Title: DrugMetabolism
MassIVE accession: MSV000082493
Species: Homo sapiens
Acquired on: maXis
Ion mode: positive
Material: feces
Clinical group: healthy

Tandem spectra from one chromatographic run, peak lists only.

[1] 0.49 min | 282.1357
- 82.060 | 89
- 153.037 | 81
- 158.059 | 89
- 169.097 | 91
- 182.106 | 97
- 194.088 | 86
- 241.116 | 75
- 262.131 | 132
- 265.119 | 142
- 282.135 | 999

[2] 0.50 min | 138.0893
- 118.917 | 35
- 121.030 | 38
- 121.063 | 999
- 122.068 | 93
- 138.089 | 454

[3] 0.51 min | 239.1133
- 87.039 | 82
- 165.056 | 85
- 178.062 | 90
- 182.081 | 92
- 196.092 | 170
- 211.143 | 150
- 215.055 | 125
- 222.079 | 92
- 224.093 | 182
- 239.111 | 999

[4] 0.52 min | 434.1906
- 169.097 | 34
- 201.069 | 40
- 323.154 | 44
- 347.123 | 28
- 374.167 | 28
- 392.182 | 52
- 409.712 | 26
- 416.182 | 28
- 432.159 | 40
- 434.191 | 999

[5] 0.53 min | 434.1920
- 218.090 | 40
- 289.084 | 37
- 325.152 | 34
- 347.165 | 46
- 374.171 | 61
- 392.189 | 42
- 416.176 | 54
- 417.186 | 40
- 418.171 | 39
- 434.187 | 999

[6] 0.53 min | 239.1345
- 133.086 | 593
- 138.058 | 593
- 140.027 | 965
- 154.049 | 661
- 179.057 | 762
- 181.106 | 694
- 193.097 | 610
- 220.071 | 593
- 222.120 | 610
- 224.100 | 999

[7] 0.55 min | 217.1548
- 105.030 | 129
- 146.026 | 63
- 154.120 | 72
- 160.048 | 68
- 172.106 | 75
- 204.048 | 144
- 206.063 | 79
- 207.016 | 64
- 215.020 | 86
- 217.156 | 999

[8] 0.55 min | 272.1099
- 84.076 | 347
- 127.036 | 999
- 189.016 | 428
- 190.111 | 347
- 194.019 | 530
- 211.115 | 357
- 224.101 | 418
- 243.105 | 367
- 254.105 | 459
- 255.150 | 490

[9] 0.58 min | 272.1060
- 119.032 | 500
- 127.038 | 999
- 133.026 | 609
- 145.045 | 656
- 179.086 | 889
- 182.078 | 640
- 210.262 | 577
- 236.092 | 593
- 238.969 | 500
- 254.113 | 562

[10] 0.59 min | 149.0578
- 84.083 | 53
- 88.948 | 39
- 102.054 | 335
- 103.988 | 44
- 105.033 | 44
- 130.048 | 355
- 135.011 | 39
- 138.041 | 62
- 149.059 | 999

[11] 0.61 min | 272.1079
- 129.049 | 536
- 197.106 | 759
- 206.074 | 906
- 207.095 | 536
- 210.115 | 999
- 212.033 | 592
- 227.091 | 740
- 229.036 | 555
- 233.039 | 610
- 254.099 | 518

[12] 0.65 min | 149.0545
- 102.051 | 157
- 103.052 | 77
- 105.029 | 124
- 114.050 | 43
- 116.027 | 45
- 121.026 | 38
- 130.053 | 65
- 131.027 | 50
- 131.049 | 218
- 149.058 | 999

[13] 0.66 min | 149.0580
- 84.039 | 162
- 102.053 | 137
- 103.051 | 141
- 105.029 | 91
- 106.035 | 62
- 117.030 | 72
- 126.005 | 51
- 128.018 | 55
- 130.046 | 53
- 149.059 | 999

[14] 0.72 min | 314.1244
- 149.058 | 999
- 156.065 | 49
- 182.009 | 52
- 222.084 | 47
- 254.148 | 53
- 312.087 | 62
- 312.130 | 71
- 312.148 | 74
- 312.183 | 136
- 314.129 | 251

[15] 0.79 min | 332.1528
- 149.057 | 999
- 150.062 | 125
- 187.144 | 57
- 246.076 | 46
- 263.079 | 53
- 267.091 | 58
- 314.072 | 51
- 315.131 | 96
- 317.154 | 51
- 330.108 | 56

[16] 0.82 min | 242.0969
- 159.022 | 81
- 195.096 | 81
- 197.134 | 95
- 198.118 | 118
- 206.073 | 84
- 223.145 | 107
- 224.094 | 159
- 239.018 | 87
- 239.106 | 113
- 242.099 | 999

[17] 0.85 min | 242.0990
- 97.024 | 74
- 134.100 | 103
- 167.007 | 72
- 180.062 | 89
- 181.047 | 69
- 195.045 | 80
- 200.054 | 83
- 207.085 | 106
- 230.014 | 69
- 242.101 | 999

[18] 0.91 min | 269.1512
- 127.036 | 112
- 140.031 | 155
- 197.068 | 109
- 199.014 | 96
- 210.113 | 84
- 240.076 | 87
- 251.064 | 112
- 252.102 | 84
- 254.083 | 102
- 269.153 | 999

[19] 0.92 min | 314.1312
- 105.035 | 57
- 145.012 | 37
- 149.059 | 999
- 150.061 | 46
- 171.109 | 38
- 175.116 | 36
- 184.062 | 54
- 279.134 | 36
- 295.090 | 39
- 312.136 | 40

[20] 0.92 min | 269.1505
- 83.081 | 61
- 127.039 | 55
- 139.074 | 69
- 149.963 | 61
- 168.065 | 94
- 169.096 | 139
- 252.085 | 94
- 255.079 | 86
- 267.160 | 63
- 269.151 | 999

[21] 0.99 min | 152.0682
- 96.050 | 48
- 98.945 | 34
- 110.058 | 75
- 117.087 | 46
- 124.077 | 44
- 135.100 | 97
- 140.036 | 39
- 146.045 | 49
- 150.009 | 27
- 152.069 | 999

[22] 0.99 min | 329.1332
- 149.058 | 642
- 196.096 | 263
- 240.090 | 173
- 285.148 | 306
- 293.115 | 233
- 311.123 | 999
- 312.126 | 179
- 327.120 | 142
- 327.145 | 188
- 329.136 | 551

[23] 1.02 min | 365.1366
- 157.081 | 98
- 175.120 | 73
- 236.063 | 64
- 240.049 | 62
- 274.127 | 67
- 326.959 | 73
- 328.143 | 71
- 348.100 | 67
- 363.150 | 138
- 365.140 | 999

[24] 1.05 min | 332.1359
- 129.062 | 86
- 140.056 | 74
- 149.059 | 999
- 172.068 | 89
- 213.046 | 79
- 225.020 | 93
- 257.025 | 81
- 264.019 | 101
- 330.141 | 86
- 330.172 | 103

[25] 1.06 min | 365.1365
- 137.045 | 50
- 184.072 | 53
- 218.090 | 50
- 278.116 | 69
- 280.039 | 53
- 304.142 | 50
- 320.120 | 53
- 349.201 | 51
- 363.164 | 114
- 365.139 | 999

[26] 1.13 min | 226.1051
- 126.053 | 431
- 137.093 | 79
- 140.013 | 76
- 149.092 | 92
- 163.939 | 79
- 195.093 | 95
- 203.052 | 86
- 207.017 | 92
- 209.069 | 82
- 226.107 | 999

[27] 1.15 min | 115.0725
- 88.073 | 83
- 97.042 | 59
- 97.060 | 454
- 98.066 | 83
- 105.931 | 46
- 115.073 | 999

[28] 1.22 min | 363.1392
- 121.096 | 500
- 163.069 | 749
- 164.076 | 978
- 206.076 | 562
- 210.071 | 541
- 232.117 | 520
- 249.193 | 645
- 260.111 | 999
- 285.101 | 541
- 326.024 | 541

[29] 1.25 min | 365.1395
- 156.078 | 43
- 188.075 | 41
- 223.074 | 39
- 241.122 | 43
- 278.113 | 127
- 297.114 | 56
- 300.028 | 53
- 363.116 | 65
- 363.159 | 44
- 365.136 | 999

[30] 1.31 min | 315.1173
- 105.036 | 79
- 110.057 | 40
- 149.058 | 999
- 150.064 | 155
- 158.101 | 59
- 191.069 | 50
- 221.029 | 43
- 221.125 | 50
- 225.123 | 62
- 313.211 | 43
